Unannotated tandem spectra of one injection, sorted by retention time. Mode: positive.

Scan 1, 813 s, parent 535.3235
mzs: [90.9749, 140.0421, 163.0006, 209.0846, 232.9955, 297.2016, 409.2184, 533.3007, 533.3452, 535.3219]
intensities: [144, 155, 222, 142, 138, 132, 146, 130, 130, 1000]

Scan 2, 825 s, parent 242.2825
mzs: [100.1105, 114.9577, 142.1570, 143.0838, 180.9681, 184.2056, 185.2087, 186.2214, 217.8699, 242.2838]
intensities: [561, 153, 1000, 135, 133, 153, 133, 270, 147, 687]

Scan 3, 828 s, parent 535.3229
mzs: [90.9805, 175.0268, 216.1339, 228.8958, 233.0761, 301.2092, 367.0337, 467.0173, 533.2947, 535.3231]
intensities: [143, 117, 135, 142, 120, 196, 110, 113, 149, 1000]

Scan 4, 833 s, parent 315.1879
mzs: [120.9888, 128.0603, 167.8435, 221.1006, 233.8528, 246.8529, 247.0872, 250.1717, 272.1149, 272.2297]
intensities: [768, 942, 756, 895, 1000, 756, 861, 791, 791, 872]

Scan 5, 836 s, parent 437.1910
mzs: [107.9686, 162.9940, 184.8867, 184.9739, 255.0569, 325.2113, 354.1571, 371.2077, 435.3292, 437.1905]
intensities: [125, 170, 132, 233, 130, 201, 123, 306, 212, 1000]

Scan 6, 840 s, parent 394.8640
mzs: [90.9767, 158.9628, 160.0861, 163.0018, 175.0333, 190.8983, 206.1195, 210.0779, 331.1655, 392.3180]
intensities: [225, 1000, 136, 136, 134, 184, 168, 132, 178, 247]

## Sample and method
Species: Mus musculus
Instrument: maXis
Study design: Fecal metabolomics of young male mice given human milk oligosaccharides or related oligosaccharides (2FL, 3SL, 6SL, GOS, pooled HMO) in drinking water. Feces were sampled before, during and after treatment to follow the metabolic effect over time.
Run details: method: C18 reverse phase, positive ESI LC-MS/MS; material: feces; time: day of treatment: d7; treatment: 2FL in drinking water; treatment stage: Treatment
Keywords: Metabolomics
Repository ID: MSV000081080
